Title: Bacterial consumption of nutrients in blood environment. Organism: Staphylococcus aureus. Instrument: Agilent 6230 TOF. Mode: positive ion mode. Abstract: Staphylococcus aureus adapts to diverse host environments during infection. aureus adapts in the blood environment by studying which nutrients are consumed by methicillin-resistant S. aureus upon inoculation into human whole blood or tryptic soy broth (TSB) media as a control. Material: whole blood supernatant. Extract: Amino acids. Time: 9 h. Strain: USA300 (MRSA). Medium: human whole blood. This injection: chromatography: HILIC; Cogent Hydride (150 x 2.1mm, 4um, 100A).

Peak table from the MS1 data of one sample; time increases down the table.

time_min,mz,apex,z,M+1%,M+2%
17.14,104.060,8.1e3,-,-,-
17.14,209.184,7.8e3,-,-,-
17.16,278.213,1.9e4,-,-,-
17.18,237.108,1.9e4,-,-,-
17.18,311.151,9.6e3,-,-,-
17.18,266.100,6.8e3,-,-,-
17.21,232.104,1.3e4,-,-,-
17.21,216.082,8.1e3,-,-,-
17.23,195.097,3.2e4,-,-,-
17.23,127.068,3.1e4,-,-,-
17.26,322.244,7.9e3,-,-,-
17.26,272.966,7.6e3,-,-,-
17.28,182.991,2.0e4,-,-,-
17.28,276.091,8.9e3,-,-,-
17.28,254.109,7.9e3,-,-,-
17.29,127.045,3.4e4,-,-,-
17.29,171.083,1.3e4,-,-,-
17.29,277.101,8.6e3,-,-,-
17.29,178.119,8.3e3,-,-,-
17.29,224.105,7.6e3,-,-,-
17.29,399.245,7.5e3,-,-,-
17.31,251.111,1.5e4,-,-,-
17.31,232.102,1.2e4,-,-,-
17.31,295.136,1.0e4,-,-,-
17.31,294.016,8.5e3,-,-,-
17.33,216.077,7.7e3,-,-,-
17.34,224.013,2.0e4,-,-,-
17.36,213.107,1.7e4,-,-,-
17.38,127.032,3.7e4,-,-,-
17.38,189.064,6.9e3,-,-,-
17.39,249.097,1.3e4,-,-,-
17.41,302.968,8.5e3,-,-,-
17.41,113.050,7.5e3,-,-,-
17.42,175.030,7.7e3,-,-,-
17.44,84.995,1.4e4,-,-,-
17.46,399.247,7.5e3,-,-,-
17.46,234.101,7.0e3,-,-,-
17.47,311.157,1.1e4,-,-,-
17.47,252.992,7.8e3,-,-,-
17.47,520.345,7.6e3,-,-,-
17.49,178.122,9.5e3,-,-,-
17.49,224.102,7.5e3,-,-,-
17.49,362.980,6.8e3,-,-,-
17.51,171.086,1.5e4,-,-,-
17.51,233.075,1.5e4,-,-,-
17.51,276.088,8.8e3,-,-,-
17.51,273.073,8.8e3,-,-,-
17.51,219.132,8.1e3,-,-,-
17.52,281.123,7.6e3,-,-,-
17.54,241.091,3.5e4,-,-,-
17.54,293.110,1.8e4,-,-,-
17.54,115.080,1.4e4,-,-,-
17.54,179.542,8.4e3,-,-,-
17.54,256.116,7.0e3,-,-,-
17.56,172.088,1.0e4,-,-,-
17.57,200.052,1.2e4,-,-,-
17.59,278.201,1.2e4,-,-,-
17.59,212.106,7.5e3,-,-,-
17.62,254.109,6.9e3,-,-,-
17.64,159.008,1.7e4,-,-,-
17.64,235.101,1.2e4,-,-,-
17.64,315.029,9.3e3,-,-,-
17.64,176.042,9.0e3,-,-,-
17.66,236.106,8.8e3,-,-,-
17.66,209.184,7.5e3,-,-,-
17.66,204.025,7.5e3,-,-,-
17.67,115.044,3.1e4,-,-,-
17.67,285.111,1.3e4,-,-,-
17.69,248.083,1.4e4,-,-,-
17.69,262.087,1.2e4,-,-,-
17.69,307.121,1.2e4,-,-,-
17.69,199.081,9.6e3,-,-,-
17.69,254.114,8.0e3,-,-,-
17.71,270.110,1.5e4,-,-,-
17.71,293.040,6.7e3,-,-,-
17.72,272.099,1.0e4,-,-,-
17.72,277.105,8.7e3,-,-,-
17.72,189.061,7.6e3,-,-,-
17.76,322.184,1.6e4,-,-,-
17.77,195.096,3.4e4,-,-,-
17.79,84.995,1.3e4,-,-,-
17.79,319.138,8.6e3,-,-,-
17.81,205.053,1.3e4,-,-,-
17.81,204.027,7.6e3,-,-,-
17.81,316.977,6.9e3,-,-,-
17.82,278.210,1.9e4,-,-,-
17.82,280.159,7.4e3,-,-,-
17.86,321.025,7.8e3,-,-,-
17.87,293.112,1.7e4,-,-,-
17.87,159.006,1.6e4,-,-,-
17.87,249.101,1.6e4,-,-,-
17.87,266.108,7.2e3,-,-,-
17.89,215.116,2.4e4,-,-,-
17.91,112.553,1.4e4,-,-,-
17.91,200.050,1.2e4,-,-,-
17.91,192.076,1.1e4,-,-,-
17.91,219.056,9.2e3,-,-,-
17.92,322.188,1.7e4,-,-,-
17.94,309.140,9.8e3,-,-,-
17.96,199.081,1.0e4,-,-,-
17.96,273.077,8.4e3,-,-,-
17.96,199.125,8.2e3,-,-,-
17.97,104.101,1.5e4,-,-,-
17.97,337.053,1.0e4,-,-,-
17.97,216.082,7.8e3,-,-,-
17.97,204.024,7.2e3,-,-,-
17.99,233.072,1.6e4,-,-,-
17.99,212.106,8.1e3,-,-,-
18.01,262.091,1.2e4,-,-,-
18.01,56.975,1.2e4,-,-,-
18.01,302.970,8.5e3,-,-,-
18.02,127.045,3.6e4,-,-,-
18.02,215.115,2.1e4,-,-,-
18.02,279.098,1.1e4,-,-,-
18.02,224.106,6.7e3,-,-,-
18.04,322.184,1.5e4,-,-,-
18.06,200.052,1.2e4,-,-,-
18.06,369.065,6.8e3,-,-,-
18.07,172.030,1.2e4,-,-,-
18.09,277.100,9.8e3,-,-,-
18.11,84.995,1.4e4,-,-,-
18.11,313.995,1.1e4,-,-,-
18.11,189.062,7.4e3,-,-,-
18.11,224.108,6.9e3,-,-,-
18.12,179.543,8.1e3,-,-,-
18.14,182.105,2.5e4,-,-,-
18.14,399.245,8.2e3,-,-,-
18.14,133.558,6.8e3,-,-,-
18.16,305.112,1.2e4,-,-,-
18.16,172.089,1.1e4,-,-,-
18.17,127.068,3.1e4,-,-,-
18.17,134.085,2.2e4,-,-,-
18.17,270.111,1.4e4,-,-,-
18.19,142.071,1.0e4,-,-,-
18.19,413.227,8.9e3,-,-,-
18.21,127.045,3.6e4,-,-,-
18.21,159.005,1.8e4,-,-,-
18.21,178.123,9.5e3,-,-,-
18.21,276.094,8.0e3,-,-,-
18.22,113.047,9.6e3,-,-,-
18.22,322.243,8.4e3,-,-,-
18.22,276.214,7.4e3,-,-,-
18.24,221.112,2.6e4,-,-,-
18.24,279.102,1.2e4,-,-,-
18.24,235.164,7.1e3,-,-,-
18.26,112.551,1.2e4,-,-,-
18.27,223.099,1.9e4,-,-,-
18.27,315.025,8.2e3,-,-,-
18.29,272.101,9.1e3,-,-,-
18.31,241.094,3.3e4,-,-,-
18.31,203.064,1.7e4,-,-,-
18.31,302.971,8.1e3,-,-,-
18.32,233.075,1.5e4,-,-,-
18.34,76.036,1.8e4,-,-,-
18.34,235.103,1.4e4,-,-,-
18.34,337.057,9.8e3,-,-,-
18.36,170.078,1.3e4,-,-,-
18.37,171.091,1.7e4,-,-,-
18.37,254.107,9.2e3,-,-,-
18.37,297.147,9.2e3,-,-,-
18.39,280.159,8.7e3,-,-,-
18.39,224.104,7.6e3,-,-,-
18.39,175.031,7.6e3,-,-,-
18.41,322.190,1.9e4,-,-,-
18.41,278.207,1.8e4,-,-,-
18.41,520.342,7.2e3,-,-,-
18.42,215.117,2.5e4,-,-,-
18.42,176.042,8.8e3,-,-,-
18.42,189.062,7.7e3,-,-,-
18.44,209.184,7.8e3,-,-,-
18.47,273.081,9.4e3,-,-,-
18.47,236.104,9.0e3,-,-,-
18.49,249.105,1.8e4,-,-,-
18.51,219.132,7.4e3,-,-,-
18.52,188.060,1.7e4,-,-,-
18.52,287.091,1.5e4,-,-,-
18.52,232.105,1.4e4,-,-,-
18.52,142.069,1.1e4,-,-,-
18.52,281.129,1.0e4,-,-,-
18.52,212.104,8.9e3,-,-,-
18.52,276.090,8.9e3,-,-,-
18.54,248.086,1.4e4,-,-,-
18.54,254.110,9.0e3,-,-,-
18.54,321.027,8.0e3,-,-,-
18.54,252.990,6.9e3,-,-,-
18.56,322.190,1.7e4,-,-,-
18.57,272.098,9.7e3,-,-,-
18.57,297.145,8.7e3,-,-,-
18.57,313.160,8.6e3,-,-,-
18.57,302.967,7.3e3,-,-,-
18.59,241.090,3.2e4,-,-,-
18.59,159.076,7.1e3,-,-,-
18.61,179.541,8.7e3,-,-,-
18.62,199.127,1.0e4,-,-,-
18.62,294.014,7.3e3,-,-,-
18.64,241.094,3.4e4,-,-,-
18.64,171.088,1.8e4,-,-,-
18.64,170.077,1.4e4,-,-,-
18.64,224.109,6.7e3,-,-,-
18.66,104.062,7.3e3,-,-,-
18.67,127.032,3.5e4,-,-,-
18.67,127.068,3.1e4,-,-,-
18.67,305.115,1.2e4,-,-,-
18.67,277.105,1.0e4,-,-,-
18.69,175.030,8.1e3,-,-,-
18.71,313.999,1.1e4,-,-,-
18.72,307.124,1.2e4,-,-,-
18.74,104.105,1.5e4,-,-,-
18.74,246.122,1.4e4,-,-,-
18.74,84.994,1.3e4,-,-,-
18.74,113.048,8.8e3,-,-,-
18.74,352.955,8.0e3,-,-,-
18.76,200.048,1.2e4,-,-,-
18.77,172.087,1.1e4,-,-,-
18.77,179.539,8.6e3,-,-,-
18.77,266.108,7.5e3,-,-,-
18.77,224.105,7.4e3,-,-,-
18.79,231.106,3.3e4,-,-,-
18.79,228.097,2.6e4,-,-,-
18.79,322.184,1.8e4,-,-,-
18.79,178.124,9.1e3,-,-,-
18.79,146.575,7.9e3,-,-,-
18.81,322.188,1.7e4,-,-,-
18.81,159.008,1.5e4,-,-,-
18.81,218.148,7.5e3,-,-,-
18.81,312.152,7.2e3,-,-,-
18.82,278.207,1.9e4,-,-,-
18.82,205.058,1.6e4,-,-,-
18.82,237.222,6.9e3,-,-,-
18.84,224.109,7.7e3,-,-,-
18.84,216.087,7.6e3,-,-,-
18.84,316.983,7.3e3,-,-,-
18.86,270.113,1.4e4,-,-,-
18.86,150.123,1.1e4,-,-,-
18.86,321.027,8.2e3,-,-,-
18.86,362.980,7.1e3,-,-,-
18.91,127.045,3.5e4,-,-,-
18.91,200.053,1.3e4,-,-,-
18.91,281.136,1.0e4,-,-,-
18.92,203.062,1.9e4,-,-,-
18.94,307.125,1.3e4,-,-,-
18.94,262.089,1.2e4,-,-,-
18.96,277.107,9.5e3,-,-,-
18.96,322.242,8.4e3,-,-,-
18.96,321.023,6.8e3,-,-,-
18.97,313.157,7.5e3,-,-,-
18.97,325.159,7.3e3,-,-,-
18.97,520.342,6.9e3,-,-,-
18.99,249.107,2.0e4,-,-,-
18.99,229.053,1.7e4,-,-,-
18.99,302.969,8.7e3,-,-,-
19.01,236.104,9.1e3,-,-,-
19.01,280.165,9.1e3,-,-,-
19.01,381.213,7.8e3,-,-,-
19.01,399.245,7.8e3,-,-,-
19.01,277.176,7.2e3,-,-,-
19.01,212.099,6.9e3,-,-,-
19.01,252.990,6.9e3,-,-,-
19.02,178.120,9.2e3,-,-,-
19.02,176.042,8.8e3,-,-,-
19.04,192.078,1.1e4,-,-,-
19.04,272.102,9.4e3,-,-,-
19.04,154.074,6.9e3,-,-,-
19.06,293.116,1.8e4,-,-,-
19.06,293.172,1.3e4,-,-,-
19.06,172.090,9.4e3,-,-,-
19.07,182.104,2.3e4,-,-,-
19.07,276.085,8.7e3,-,-,-
19.09,84.995,1.4e4,-,-,-
19.09,154.072,7.4e3,-,-,-
19.11,311.030,1.4e4,-,-,-
19.11,178.124,9.6e3,-,-,-
19.11,272.101,9.4e3,-,-,-
19.11,280.161,9.1e3,-,-,-
19.14,281.132,1.1e4,-,-,-
19.14,232.150,8.6e3,-,-,-
19.16,241.094,3.3e4,-,-,-
19.16,112.551,1.2e4,-,-,-
19.17,192.083,9.8e3,-,-,-
19.17,323.164,7.0e3,-,-,-
19.19,285.112,1.3e4,-,-,-
19.21,315.032,8.7e3,-,-,-
19.22,322.188,1.8e4,-,-,-
19.22,287.092,1.4e4,-,-,-
19.22,189.062,7.7e3,-,-,-
19.22,362.979,7.1e3,-,-,-
19.24,219.139,8.1e3,-,-,-
19.26,182.107,2.5e4,-,-,-
19.26,232.106,1.5e4,-,-,-
19.26,235.104,1.3e4,-,-,-
19.26,337.050,9.4e3,-,-,-
19.26,216.088,8.5e3,-,-,-
19.26,296.157,8.2e3,-,-,-
19.26,175.048,6.9e3,-,-,-
19.27,278.214,1.9e4,-,-,-
19.27,280.156,9.6e3,-,-,-
19.31,170.076,1.4e4,-,-,-
19.31,273.085,9.0e3,-,-,-
19.31,315.025,8.5e3,-,-,-
19.31,302.971,8.2e3,-,-,-
19.31,293.042,6.9e3,-,-,-
19.31,296.152,6.8e3,-,-,-
19.32,233.076,1.5e4,-,-,-
19.32,248.087,1.4e4,-,-,-
19.32,142.069,9.8e3,-,-,-
19.36,293.125,1.9e4,-,-,-
19.36,235.108,1.2e4,-,-,-
19.36,236.109,1.0e4,-,-,-
19.36,266.109,7.7e3,-,-,-
19.36,165.008,7.2e3,-,-,-
19.37,199.127,9.8e3,-,-,-
19.37,104.059,8.6e3,-,-,-
19.39,337.055,9.8e3,-,-,-
19.41,254.112,9.6e3,-,-,-
19.41,219.056,9.2e3,-,-,-
19.41,276.088,8.8e3,-,-,-
19.46,246.065,2.2e4,-,-,-
19.46,297.150,1.1e4,-,-,-
19.46,172.088,1.0e4,-,-,-
19.47,189.063,7.1e3,-,-,-
19.49,270.113,1.5e4,-,-,-
19.49,276.093,8.6e3,-,-,-
19.49,399.244,7.9e3,-,-,-
19.49,321.030,7.4e3,-,-,-
19.51,283.107,1.9e4,-,-,-
19.52,56.975,1.3e4,-,-,-
19.54,228.097,2.8e4,-,-,-
19.54,158.083,1.2e4,-,-,-
19.54,315.030,8.3e3,-,-,-
19.54,212.105,8.0e3,-,-,-
19.54,277.175,7.1e3,-,-,-
19.56,213.108,1.7e4,-,-,-
19.56,159.007,1.6e4,-,-,-
19.56,205.060,1.4e4,-,-,-
19.56,313.999,1.0e4,-,-,-
19.56,199.087,9.8e3,-,-,-
19.56,178.121,8.3e3,-,-,-
19.56,264.104,6.8e3,-,-,-
19.57,84.995,1.3e4,-,-,-
19.57,294.013,7.7e3,-,-,-
19.57,175.030,7.4e3,-,-,-
19.59,235.102,1.4e4,-,-,-
19.59,297.157,1.2e4,-,-,-
19.59,224.107,7.3e3,-,-,-
19.61,192.076,1.1e4,-,-,-
19.64,278.214,1.8e4,-,-,-
19.64,192.081,1.1e4,-,-,-
19.64,273.087,9.6e3,-,-,-
19.64,240.126,8.9e3,-,-,-
19.66,127.045,3.5e4,-,-,-
19.66,234.114,1.1e4,-,-,-
19.66,315.024,8.6e3,-,-,-
19.67,291.103,1.0e4,-,-,-
19.67,104.062,6.9e3,-,-,-
19.69,104.105,1.4e4,-,-,-
19.69,279.118,1.3e4,-,-,-
19.69,280.161,1.0e4,-,-,-
19.69,250.178,6.7e3,-,-,-
19.71,209.183,7.3e3,-,-,-
19.71,276.214,7.0e3,-,-,-
19.72,293.126,2.0e4,-,-,-
19.72,281.138,1.2e4,-,-,-
19.72,236.118,1.1e4,-,-,-
19.72,212.102,9.1e3,-,-,-
19.72,176.042,9.0e3,-,-,-
19.74,293.131,1.9e4,-,-,-
19.76,278.205,1.9e4,-,-,-
19.76,296.157,9.1e3,-,-,-
19.76,256.112,7.3e3,-,-,-
19.77,199.127,1.0e4,-,-,-
19.77,319.138,9.7e3,-,-,-
19.77,321.025,7.2e3,-,-,-
19.79,216.087,8.2e3,-,-,-
19.81,322.185,1.8e4,-,-,-
19.81,115.552,8.2e3,-,-,-
19.82,232.107,1.5e4,-,-,-
19.82,297.157,1.1e4,-,-,-
19.82,329.157,8.1e3,-,-,-
19.82,266.110,7.9e3,-,-,-
19.82,189.061,7.5e3,-,-,-
19.86,305.116,1.3e4,-,-,-
19.86,104.061,7.4e3,-,-,-
19.86,219.139,7.2e3,-,-,-
19.87,315.026,8.8e3,-,-,-
19.89,295.208,2.0e4,-,-,-
19.89,172.129,7.6e3,-,-,-
19.89,189.064,7.4e3,-,-,-
19.91,223.101,2.0e4,-,-,-
19.91,199.084,1.1e4,-,-,-
19.91,277.174,7.6e3,-,-,-
19.91,224.109,7.1e3,-,-,-
19.92,248.088,1.3e4,-,-,-
19.92,200.050,1.2e4,-,-,-
19.94,142.070,1.1e4,-,-,-
19.94,266.114,7.3e3,-,-,-
19.96,413.226,8.9e3,-,-,-
19.96,316.976,7.0e3,-,-,-
19.97,127.045,3.5e4,-,-,-
19.97,232.102,1.4e4,-,-,-
19.97,234.112,1.3e4,-,-,-
